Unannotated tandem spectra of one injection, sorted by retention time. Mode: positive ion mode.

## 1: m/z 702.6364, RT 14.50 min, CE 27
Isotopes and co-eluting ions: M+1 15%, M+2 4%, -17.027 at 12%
strong (>30%): 115.021 143.015 144.019 145.011
medium (5-30%): 89.005 91.001 116.024 117.016 161.026
weak (<5%): 90.008 162.029 163.022 414.309 415.306

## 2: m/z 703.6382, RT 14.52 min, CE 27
strong (>30%): 117.016 143.015 145.011
medium (5-30%): 89.005 91.001 115.021 116.024 144.019 146.014 163.022
weak (<5%): 118.020 161.026 414.308 415.306 416.306

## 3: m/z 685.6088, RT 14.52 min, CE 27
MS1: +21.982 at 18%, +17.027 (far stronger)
strong (>30%): 115.021 143.015 145.011
medium (5-30%): 89.005 91.001 116.024 117.016 144.019 161.026
weak (<5%): 90.008 163.021

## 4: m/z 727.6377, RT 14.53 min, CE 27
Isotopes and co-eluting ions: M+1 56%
strong (>30%): 85.978 170.208 190.783 215.831 287.179 319.673 403.278 515.235 602.348 692.658

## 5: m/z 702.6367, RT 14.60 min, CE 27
strong (>30%): 115.021 143.015 145.011
medium (5-30%): 89.005 91.001 116.024 117.016 144.019 161.026
weak (<5%): 90.008 162.029 163.022 414.309 415.305

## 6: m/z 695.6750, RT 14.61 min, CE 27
strong (>30%): 695.669
medium (5-30%): 255.230 256.233 283.261 284.264 439.431 466.459 467.462
weak (<5%): 118.081 198.035 229.234 311.292 312.296 406.349 406.381 410.396 411.399 438.427 485.473 520.387 541.845 612.877

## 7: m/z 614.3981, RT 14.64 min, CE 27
strong (>30%): 89.059 133.085 177.112
medium (5-30%): 79.982 153.165 250.793 285.146 312.303 405.797 405.959 405.990 415.251 549.189

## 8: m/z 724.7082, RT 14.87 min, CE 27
strong (>30%): 724.704
medium (5-30%): 255.230 256.233 283.261 284.264 467.462 468.465 495.492 496.496
weak (<5%): 257.236 279.167 285.268 311.292 312.296 406.422 406.456 439.432 440.435 466.460 494.491 637.517 716.447

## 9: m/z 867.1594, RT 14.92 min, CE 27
strong (>30%): 564.503 565.507 566.509 567.516 579.521 592.527
medium (5-30%): 95.085 150.199 159.175 181.097 249.827 406.230 406.303 412.487 486.480 578.513 585.483 591.523 606.543 607.543

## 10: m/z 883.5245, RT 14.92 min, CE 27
strong (>30%): 81.069 95.085 109.100 148.834 148.847 148.858 472.373 599.498 601.514
medium (5-30%): 99.136 148.824 262.129 364.776

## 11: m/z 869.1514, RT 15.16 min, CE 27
strong (>30%): 184.072
medium (5-30%): 112.869 124.138 323.049 406.366 406.405 406.441 406.476 444.742 553.701 569.352 580.525 581.527 790.450

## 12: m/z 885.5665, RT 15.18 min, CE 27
strong (>30%): 81.070 83.085 95.085 97.101 109.100 217.121 265.251 305.167 340.990 588.542 600.506 601.517 602.517 603.531
medium (5-30%): 339.894 411.317

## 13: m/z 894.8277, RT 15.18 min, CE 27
strong (>30%): 102.039 329.294 397.953 437.814 510.423 573.882 592.530 593.535 594.546 595.544 597.486 605.538 606.540 791.820

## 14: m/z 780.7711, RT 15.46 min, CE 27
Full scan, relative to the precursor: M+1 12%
strong (>30%): 780.766
medium (5-30%): 184.072 283.261 284.264 311.292 312.296 523.524 524.527
weak (<5%): 255.230 256.234 285.268 313.298 406.171 457.540 458.535 494.488 495.492 496.496 522.519 541.535 551.555 552.558

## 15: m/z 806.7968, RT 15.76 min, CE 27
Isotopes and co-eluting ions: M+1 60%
strong (>30%): 806.791
medium (5-30%): 283.261 311.292 522.521 550.552
weak (<5%): 255.230 540.531 568.564 578.583

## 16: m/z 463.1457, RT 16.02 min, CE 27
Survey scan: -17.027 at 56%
strong (>30%): 359.026 360.026
medium (5-30%): 91.057 149.044 167.054 341.015 342.016 430.086
weak (<5%): 150.043 168.053 225.041 226.041 325.985 343.995

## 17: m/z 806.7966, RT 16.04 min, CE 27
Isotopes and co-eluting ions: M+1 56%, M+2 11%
strong (>30%): 806.790
medium (5-30%): 283.261 311.292 522.521 550.552
weak (<5%): 146.980 171.131 184.072 255.230 406.437 540.531 568.562 578.583 623.496

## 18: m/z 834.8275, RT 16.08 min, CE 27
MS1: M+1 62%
strong (>30%): 834.822
medium (5-30%): 283.261 311.292 550.552 578.583
weak (<5%): 568.562 596.592

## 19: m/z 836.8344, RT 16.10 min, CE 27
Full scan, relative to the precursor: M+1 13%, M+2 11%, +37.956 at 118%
strong (>30%): 836.828
medium (5-30%): 283.261 284.264 311.292 312.296 551.556 552.558 579.587 580.590
weak (<5%): 92.979 92.983 285.267 313.298 537.483 550.552 563.498 577.515 578.583

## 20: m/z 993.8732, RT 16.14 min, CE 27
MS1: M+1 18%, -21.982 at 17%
strong (>30%): 993.867
medium (5-30%): 713.628
weak (<5%): 148.829 148.839 148.849 148.859 263.285 594.828 602.518 603.521 623.497 624.500 625.504 688.629 689.632 690.643 691.644 709.603 710.607 711.613 712.625 925.809

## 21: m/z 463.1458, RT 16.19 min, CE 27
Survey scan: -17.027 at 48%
strong (>30%): 359.026 360.026
medium (5-30%): 91.057 149.044 167.054 341.015 342.016 430.086
weak (<5%): 150.042 168.053 225.041 226.041 325.985 343.994

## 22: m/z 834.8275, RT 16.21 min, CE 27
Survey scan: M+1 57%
strong (>30%): 834.822
medium (5-30%): 283.261 311.292 550.552 578.583
weak (<5%): 255.230 568.563 596.591

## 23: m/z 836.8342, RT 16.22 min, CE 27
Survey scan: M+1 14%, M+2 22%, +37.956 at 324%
strong (>30%): 836.828
medium (5-30%): 283.261 284.264 311.292 312.296 551.555 552.559 580.590
weak (<5%): 92.979 92.983 285.267 313.299 514.912 547.588 550.551 551.510 563.495 577.517 578.583 579.587 720.845 816.427

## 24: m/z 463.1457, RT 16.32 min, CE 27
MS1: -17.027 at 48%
strong (>30%): 359.026 360.026
medium (5-30%): 91.057 149.044 167.054 341.015 342.016 430.086
weak (<5%): 92.056 150.043 168.053 225.041 226.042 325.985 343.995

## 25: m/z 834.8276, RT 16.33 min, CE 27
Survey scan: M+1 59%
strong (>30%): 834.821
medium (5-30%): 283.261 311.292 550.552 578.583
weak (<5%): 311.271

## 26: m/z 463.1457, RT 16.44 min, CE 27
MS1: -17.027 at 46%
strong (>30%): 359.026 360.026
medium (5-30%): 91.057 149.044 167.054 341.015 342.016 430.086
weak (<5%): 92.056 150.043 168.053 225.041 226.041 343.995

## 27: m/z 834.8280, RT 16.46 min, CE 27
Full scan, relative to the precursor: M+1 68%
strong (>30%): 834.822
medium (5-30%): 283.261 311.292 550.552 578.584
weak (<5%): 98.965 174.186 178.779 202.929 210.939 383.827 406.223 406.258 406.289 537.486 568.562 600.546 683.585

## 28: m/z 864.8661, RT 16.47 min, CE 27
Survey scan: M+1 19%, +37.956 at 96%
strong (>30%): 864.860
medium (5-30%): 311.292 312.296 313.299 579.587 580.589
weak (<5%): 96.094 96.098 283.262 284.264 285.268 301.336 528.864 565.514 577.513 578.583 580.541 591.532 598.598 607.619 608.622 667.328

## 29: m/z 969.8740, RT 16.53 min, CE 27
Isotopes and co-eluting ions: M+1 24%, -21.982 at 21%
strong (>30%): 969.867
weak (<5%): 184.072 203.230 214.250 234.248 254.770 298.136 379.833 403.180 408.120 600.498 601.503 665.627 687.612 691.647 713.630

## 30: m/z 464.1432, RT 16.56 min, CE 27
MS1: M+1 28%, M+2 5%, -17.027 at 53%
strong (>30%): 361.023
medium (5-30%): 91.057 149.044 167.054 343.013 359.026 360.026 431.084
weak (<5%): 151.040 169.051 225.041 227.038 341.015 342.016 344.991

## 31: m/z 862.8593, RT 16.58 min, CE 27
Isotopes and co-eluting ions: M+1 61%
strong (>30%): 311.292 862.853
medium (5-30%): 283.261 578.583 606.615
weak (<5%): 95.871 95.875 563.499 578.637 596.592 603.529

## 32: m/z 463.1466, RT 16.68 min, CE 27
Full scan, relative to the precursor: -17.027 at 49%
strong (>30%): 359.026 360.026
medium (5-30%): 91.057 149.044 167.054 341.015 342.016 430.086
weak (<5%): 150.042 168.053 225.041 226.041 325.984 343.994

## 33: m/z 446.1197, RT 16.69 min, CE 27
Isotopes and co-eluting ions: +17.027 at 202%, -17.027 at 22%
strong (>30%): 359.026 360.026
medium (5-30%): 89.059 91.057 148.842 149.044 150.043 167.054 225.041 226.042 325.985 342.016 343.996
weak (<5%): 92.060 111.121 133.085 148.822 148.832 148.855 168.054 341.015 342.996

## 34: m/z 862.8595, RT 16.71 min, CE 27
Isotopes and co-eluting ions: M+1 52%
strong (>30%): 311.292 862.853
medium (5-30%): 283.261 578.583 606.614
weak (<5%): 95.871 109.100 123.082 216.921 226.950 367.833 408.866 442.761 505.321 554.773 563.500 565.514 575.499 589.517 596.593 603.530 717.183

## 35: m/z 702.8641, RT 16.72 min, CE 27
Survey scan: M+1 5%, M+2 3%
strong (>30%): 226.950
medium (5-30%): 90.976 158.963 362.924
weak (<5%): 89.059 102.086 133.085 160.010 184.072 294.936 412.196 430.911 520.813

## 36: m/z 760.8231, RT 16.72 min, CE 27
strong (>30%): 184.072
medium (5-30%): 216.921 226.950 352.895
weak (<5%): 86.096 158.963 185.076 420.883

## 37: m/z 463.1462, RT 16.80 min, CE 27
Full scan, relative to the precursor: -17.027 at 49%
strong (>30%): 359.026 360.026
medium (5-30%): 91.057 149.044 167.054 341.015 342.016 430.087
weak (<5%): 150.043 168.053 223.062 225.041 226.041 325.985 343.995

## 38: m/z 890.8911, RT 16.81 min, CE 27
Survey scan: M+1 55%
strong (>30%): 311.292 890.884
medium (5-30%): 606.614
weak (<5%): 98.985 98.989 226.951 339.323 536.169 578.581 591.531 603.531 606.670 624.624 704.707 797.764

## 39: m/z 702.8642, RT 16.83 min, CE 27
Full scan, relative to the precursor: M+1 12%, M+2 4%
strong (>30%): 226.950
medium (5-30%): 90.976 158.963 362.923
weak (<5%): 89.059 115.020 133.085 184.072 294.937 338.127 406.366 430.913

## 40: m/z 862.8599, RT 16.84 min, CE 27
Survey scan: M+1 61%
strong (>30%): 311.292 862.853
medium (5-30%): 283.261 578.583 606.616
weak (<5%): 90.976 95.871 95.874 103.896 226.951 437.074 503.218 563.498 680.758 779.819

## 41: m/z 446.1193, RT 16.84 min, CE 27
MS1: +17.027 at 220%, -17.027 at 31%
strong (>30%): 359.026 360.026
medium (5-30%): 89.059 91.057 149.044 167.055 168.054 225.041 325.984 342.015 343.995
weak (<5%): 85.958 92.056 92.060 133.085 150.043 226.041 324.983 341.016 342.994 406.807 430.087

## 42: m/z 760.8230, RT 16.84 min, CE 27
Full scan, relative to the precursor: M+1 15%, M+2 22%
strong (>30%): 184.072
medium (5-30%): 216.921 226.950 352.897
weak (<5%): 158.963 185.075 420.884

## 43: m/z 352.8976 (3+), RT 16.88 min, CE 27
strong (>30%): 80.947 90.976 158.963 216.921 237.111
medium (5-30%): 148.828 148.838 148.849 148.859 148.934 173.499 209.116 217.079 226.950 255.121 293.173 293.210 297.168 311.184 335.292
weak (<5%): 95.085 918.167

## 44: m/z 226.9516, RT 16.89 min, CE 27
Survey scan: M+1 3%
strong (>30%): 90.976
weak (<5%): 171.112

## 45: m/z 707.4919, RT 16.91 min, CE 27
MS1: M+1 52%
strong (>30%): 76.950 141.824 146.141 146.186 148.822 148.833 148.843 148.854 148.864 198.241 228.756 265.076 383.154

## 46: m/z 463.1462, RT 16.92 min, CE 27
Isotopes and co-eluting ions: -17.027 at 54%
strong (>30%): 359.026 360.026
medium (5-30%): 91.057 149.044 167.054 341.016 342.016 430.086
weak (<5%): 150.042 168.053 223.062 225.041 226.041 325.984 343.995

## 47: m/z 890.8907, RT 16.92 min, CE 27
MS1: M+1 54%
strong (>30%): 311.292 606.615 890.884
medium (5-30%): 591.530
weak (<5%): 98.986 98.989 99.014 111.037 135.965 143.854 184.994 226.950 255.821 339.325 407.964 407.996 603.531 617.508 676.133

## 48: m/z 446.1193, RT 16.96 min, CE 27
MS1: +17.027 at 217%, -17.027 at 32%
strong (>30%): 91.057 359.026 360.026
medium (5-30%): 89.059 92.056 149.044 150.043 167.054 225.042 325.985 341.015 342.016 343.994
weak (<5%): 92.060 107.880 168.053 195.875 223.062 224.961 226.041 324.984 342.994

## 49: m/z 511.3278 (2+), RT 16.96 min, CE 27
strong (>30%): 89.059 133.085 173.501 177.111
medium (5-30%): 87.043 93.146 102.067 110.824 111.043 121.061 124.080 143.370 155.098 199.124 211.274 221.137 406.417 406.504 423.107 425.266 481.300 801.575

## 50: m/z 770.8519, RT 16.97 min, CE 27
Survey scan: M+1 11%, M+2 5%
strong (>30%): 226.950
medium (5-30%): 90.976 158.963 184.072 362.923 430.912
weak (<5%): 78.927 233.096 294.937 399.418 405.687 405.782 405.814 608.392 651.317 677.391 701.059

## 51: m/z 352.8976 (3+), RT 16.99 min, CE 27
strong (>30%): 80.947 90.976 158.963 173.500 209.116 216.921 237.110
medium (5-30%): 148.934 226.950 255.121 293.173 293.209 297.167 335.292
weak (<5%): 81.069 147.079 217.079 224.616 406.211 406.287 549.679 1036.026

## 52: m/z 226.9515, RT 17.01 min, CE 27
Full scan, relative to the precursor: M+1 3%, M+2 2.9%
strong (>30%): 90.976

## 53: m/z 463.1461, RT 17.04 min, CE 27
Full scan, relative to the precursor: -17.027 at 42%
strong (>30%): 359.026 360.026
medium (5-30%): 91.057 149.044 167.054 341.015 342.016 430.086
weak (<5%): 150.043 168.053 225.041 325.984 343.996

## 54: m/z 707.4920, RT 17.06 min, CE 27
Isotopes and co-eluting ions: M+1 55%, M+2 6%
strong (>30%): 104.078 215.263 217.096 329.220 405.941 495.263 518.232 532.068 582.950

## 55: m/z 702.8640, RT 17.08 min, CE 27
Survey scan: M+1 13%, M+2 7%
strong (>30%): 226.950
medium (5-30%): 90.976 158.963 362.923
weak (<5%): 89.059 133.085 143.015 184.072 294.938 406.823 406.849

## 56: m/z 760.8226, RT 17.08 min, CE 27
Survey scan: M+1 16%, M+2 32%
strong (>30%): 184.072
medium (5-30%): 216.921 226.950 352.895
weak (<5%): 86.096 90.976 158.963 185.076

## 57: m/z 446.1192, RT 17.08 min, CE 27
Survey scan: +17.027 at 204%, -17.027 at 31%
strong (>30%): 91.057 359.026 360.026
medium (5-30%): 89.059 133.085 149.044 167.054 168.053 225.041 325.985 342.017 343.994
weak (<5%): 92.056 92.060 150.043 267.152 324.984 341.016 342.995 367.992 408.928 408.963

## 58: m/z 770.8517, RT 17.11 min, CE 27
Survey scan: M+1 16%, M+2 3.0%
strong (>30%): 226.950
medium (5-30%): 158.963 184.072 362.923 430.910
weak (<5%): 90.976 197.955 215.241 294.937 348.241 358.862 405.907 406.078 406.136

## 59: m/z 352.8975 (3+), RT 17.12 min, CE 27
strong (>30%): 80.947 90.976 158.963 209.116 216.921 237.111
medium (5-30%): 173.497 173.506 217.079 226.950 255.121 293.173 293.209 335.293
weak (<5%): 95.085 118.666 147.080 148.934 219.100 297.168 406.255 695.421

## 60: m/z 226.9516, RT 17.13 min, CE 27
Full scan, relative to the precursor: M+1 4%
strong (>30%): 90.976

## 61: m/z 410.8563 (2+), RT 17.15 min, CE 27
strong (>30%): 80.947 216.921
medium (5-30%): 90.976 148.840 148.851 158.963 173.500 206.893 226.949
weak (<5%): 94.421 101.591 103.981 112.895 148.829 148.862 148.934 162.875 251.034 465.500 518.740 581.898 767.350

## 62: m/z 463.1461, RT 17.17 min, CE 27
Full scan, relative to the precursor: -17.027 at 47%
strong (>30%): 359.026 360.026
medium (5-30%): 91.057 149.044 167.054 341.016 342.016 430.086
weak (<5%): 150.043 168.053 225.041 325.986 343.995

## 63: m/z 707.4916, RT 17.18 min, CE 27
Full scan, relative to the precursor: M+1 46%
strong (>30%): 98.937 121.160 230.013 258.218 407.929 438.072

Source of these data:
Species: Helicoverpa armigera
Instrument: Thermo Fusion Tribrid Orbitrap
Sample: method: positive mode; medium: artificial diet; time: mid response (12-24 h); treatment: artificial diet (control); material: whole larvae; chromatography: Reversed phase; ACQUITY UPLC HSS T3 (100 x 2.1mm,1.8um)
Project: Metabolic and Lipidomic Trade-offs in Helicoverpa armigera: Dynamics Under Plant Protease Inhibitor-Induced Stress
